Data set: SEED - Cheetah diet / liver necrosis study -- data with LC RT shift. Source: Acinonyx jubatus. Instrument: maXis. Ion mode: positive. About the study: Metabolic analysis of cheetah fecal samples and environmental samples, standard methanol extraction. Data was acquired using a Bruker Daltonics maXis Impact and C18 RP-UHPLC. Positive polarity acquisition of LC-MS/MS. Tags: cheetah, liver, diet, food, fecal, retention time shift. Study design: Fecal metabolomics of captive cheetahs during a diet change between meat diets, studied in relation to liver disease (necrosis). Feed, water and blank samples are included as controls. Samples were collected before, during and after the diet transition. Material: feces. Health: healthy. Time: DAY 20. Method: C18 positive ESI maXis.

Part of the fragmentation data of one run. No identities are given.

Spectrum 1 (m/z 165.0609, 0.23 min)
68.9825|10.7
80.9679|6.1
83.0345|6.5
84.0809|5.6
84.9596|100.0
86.9931|11.1
99.0307|17.7
102.9712|7.0
105.0032|20.4
107.0032|5.9
117.0399|14.5
127.0237|8.8
128.0212|10.1
135.0493|8.9

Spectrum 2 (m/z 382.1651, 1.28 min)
84.9601|8.4
138.0236|6.6
156.0328|12.0
174.0425|6.2
184.0286|100.0
185.0302|5.2
202.0387|98.6
203.0427|8.4
220.0500|33.2
283.0975|24.9
301.1072|5.5

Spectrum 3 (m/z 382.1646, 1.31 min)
84.9604|5.2
138.0226|6.5
156.0329|9.0
174.0444|6.9
184.0286|98.8
185.0310|6.0
202.0391|100.0
203.0423|5.8
220.0500|30.5
283.0962|14.5
301.1090|5.2

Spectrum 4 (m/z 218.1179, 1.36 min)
100.0760|15.8
119.0504|15.6
122.0576|94.0
128.0541|21.3
137.0598|100.0
138.0217|27.4
146.0646|31.7
156.0125|10.9
156.0324|43.3
157.0369|7.3
172.0054|10.2
174.0214|5.4
174.0442|24.5
192.0509|7.2

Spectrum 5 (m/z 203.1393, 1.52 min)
84.9598|100.0
86.0971|10.9
97.9722|5.2
100.9312|7.5
102.9709|14.3
113.9626|9.2
118.9400|9.5
138.0248|6.0
156.0325|8.9
163.0262|7.4

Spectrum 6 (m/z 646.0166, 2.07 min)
158.0419|6.2
182.0454|7.4
217.0837|9.1
231.0912|5.3
245.0734|7.8
346.1245|12.5
644.0073|100.0

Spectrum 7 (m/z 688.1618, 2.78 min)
342.0563|19.4
360.0739|9.0
368.0798|15.9
386.0884|15.4
440.0640|16.2
441.0728|8.3
487.0954|6.5
567.0829|7.8
608.1387|7.1
626.1249|27.2
644.1356|100.0
645.1431|11.9
646.1422|8.4
688.1630|33.4

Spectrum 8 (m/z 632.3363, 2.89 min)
86.0951|5.6
171.0777|4.0
173.1338|4.7
175.1196|8.3
258.1104|5.6
271.1781|4.3
299.1378|4.9
300.1531|3.7
327.1311|8.2
345.1326|3.7
358.2107|3.5
503.2980|7.2
614.3258|4.9
632.3375|100.0

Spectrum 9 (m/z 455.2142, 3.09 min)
116.0707|15.7
195.0768|88.4
196.0796|9.1
223.0715|100.0
224.0748|14.2
294.1454|8.9
322.1404|4.9

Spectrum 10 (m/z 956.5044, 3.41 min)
187.1081|36.7
273.1184|17.4
286.1409|18.0
328.1884|31.2
399.2253|63.3
459.2207|38.8
498.2916|34.0
626.3514|26.4
683.3778|18.3
752.3918|36.8
753.3888|17.6
770.4048|100.0
771.4093|29.4
956.5068|90.3

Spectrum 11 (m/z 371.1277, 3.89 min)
106.0640|5.0
120.0801|5.6
124.0761|4.6
148.0764|27.7
149.0810|7.4
166.0865|100.0
167.0890|12.1
180.1019|7.6
228.0308|7.4

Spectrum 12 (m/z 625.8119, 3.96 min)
120.0806|19.7
129.1017|5.2
159.0918|4.8
175.1203|6.4
343.1661|18.3
393.9708|4.6
403.2322|4.4
540.0039|12.2
541.0106|7.0
622.0286|46.4
623.0331|100.0
623.3024|4.6
624.0330|19.2
625.8144|6.8

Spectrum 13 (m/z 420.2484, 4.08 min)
124.0764|12.5
180.1020|100.0
181.1063|10.8
303.1705|13.5
304.1761|4.0

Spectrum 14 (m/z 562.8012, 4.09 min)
70.0649|11.8
155.0460|4.1
172.0724|6.2
183.1494|9.1
186.1240|7.2
214.1180|11.2
215.1393|100.0
216.1430|14.5
217.0857|4.1
241.0935|5.1
259.1051|4.2
370.1384|6.3

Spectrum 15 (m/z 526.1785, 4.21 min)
196.9455|4.8
369.1760|8.0
387.1853|9.8
405.1962|10.4
485.1530|59.4
486.1541|14.8
487.1468|4.6
503.1623|100.0
504.1664|26.5
505.1654|8.2
521.1771|4.1

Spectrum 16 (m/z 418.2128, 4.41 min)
165.0907|10.5
176.1058|5.1
192.1031|8.6
206.1185|20.3
207.1186|6.1
235.1211|7.2
249.1392|7.8
273.1245|13.9
275.1381|13.8
276.1454|6.6
293.1435|10.7
294.1370|100.0
295.1388|21.3
298.1715|6.1

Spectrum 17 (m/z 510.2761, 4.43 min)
124.0758|8.1
166.0858|29.5
180.1025|100.0
181.1049|14.3
253.1170|5.1
303.1688|13.3
326.1739|4.7
343.1664|5.2
352.1875|4.7
415.2191|22.3
416.2144|7.1
427.2189|14.9
428.2229|4.9

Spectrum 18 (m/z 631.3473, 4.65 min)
86.0979|5.2
180.1010|11.1
202.0871|10.1
207.0992|4.4
229.1572|4.4
272.1830|4.9
303.1682|6.6
325.1176|6.3
327.1669|100.0
328.1695|14.4
447.1779|4.5
629.2876|5.6

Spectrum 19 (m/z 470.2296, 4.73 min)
99.0819|5.2
107.0854|4.1
180.1024|10.5
253.1956|8.2
270.1910|4.9
271.2060|5.8
325.1157|4.5
345.1443|100.0
346.1484|22.9
361.2931|6.7

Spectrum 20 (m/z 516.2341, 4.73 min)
243.1500|8.7
257.1269|19.1
273.1634|7.8
301.1552|100.0
302.1595|35.3
303.1334|16.0
328.1411|22.5
329.1489|25.6
401.1700|11.5
413.1768|11.2
429.1648|36.6
430.1711|12.2
431.1819|17.7
516.2354|43.8

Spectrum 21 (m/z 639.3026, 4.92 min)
162.0920|20.0
180.1037|32.4
206.0802|100.0
301.1544|55.6
302.1639|15.0
303.1679|24.4
329.1472|13.0
398.2075|13.4
413.1661|13.4
429.1635|43.5
430.1667|17.4
431.1807|19.1
517.2257|23.9
639.3035|13.6

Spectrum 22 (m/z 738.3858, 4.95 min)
355.2673|5.6
490.2353|100.0
491.2384|32.1
492.2402|9.3
613.2997|11.2
614.3077|6.1
738.3851|53.4

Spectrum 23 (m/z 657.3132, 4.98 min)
124.0771|7.3
180.1022|100.0
181.1037|9.4
280.1175|8.2
290.1032|8.9
303.1710|30.2
304.1732|10.4
308.1129|60.8
309.1140|12.6
414.2012|24.4
468.2143|13.8
472.2092|12.7
514.2161|15.8
532.2278|20.6

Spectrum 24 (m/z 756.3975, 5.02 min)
120.0815|5.5
180.1016|7.1
343.1665|100.0
344.1680|26.5
466.2327|71.2
467.2379|14.4
507.2388|14.9
508.2448|46.7
509.2512|17.9
510.2531|6.8
631.3102|19.0
632.3171|16.5
633.3256|6.4
756.3931|67.8

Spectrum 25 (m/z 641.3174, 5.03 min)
180.1017|100.0
206.0819|65.3
273.1613|46.9
301.1550|54.6
303.1704|54.8
308.1146|90.7
373.1210|74.7
374.1295|52.9
398.2075|48.0
429.1658|61.3
496.1942|49.1
498.2061|64.2
514.2037|62.8
639.2856|64.4

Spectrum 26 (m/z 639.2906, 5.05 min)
180.1016|100.0
187.1479|24.3
217.1192|70.5
280.1216|22.1
301.1552|40.6
303.1712|48.3
308.1141|94.5
373.1229|24.4
398.2060|57.5
429.1658|48.5
431.1820|19.9
480.2180|20.3
516.2355|20.8
639.2833|20.1

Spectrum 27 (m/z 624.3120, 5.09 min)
477.9890|4.6
540.0073|12.9
558.0175|4.0
622.0286|100.0

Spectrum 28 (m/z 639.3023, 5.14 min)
180.1025|63.3
206.0800|29.5
301.1551|100.0
302.1588|24.0
303.1736|26.6
308.1137|22.1
329.1495|18.9
331.1156|34.0
401.1693|16.6
429.1688|72.8
430.1678|21.9
431.1783|48.6
432.1803|16.5
549.1816|22.0

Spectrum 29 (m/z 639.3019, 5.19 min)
209.1273|16.1
223.1062|8.6
288.1447|10.8
289.1525|11.5
301.1546|36.0
302.1571|11.7
303.1679|6.8
353.1530|7.5
371.1606|12.4
413.1712|24.5
414.1767|8.6
429.1674|11.3
431.1811|100.0
432.1877|25.8

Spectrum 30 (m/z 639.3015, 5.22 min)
164.1066|8.1
209.1290|16.0
301.1554|54.2
302.1571|11.7
329.1476|10.2
371.1629|10.9
413.1709|22.5
429.1662|46.5
430.1720|15.7
431.1806|100.0
432.1866|28.8
516.2325|19.6
517.2357|9.8
639.3051|13.7
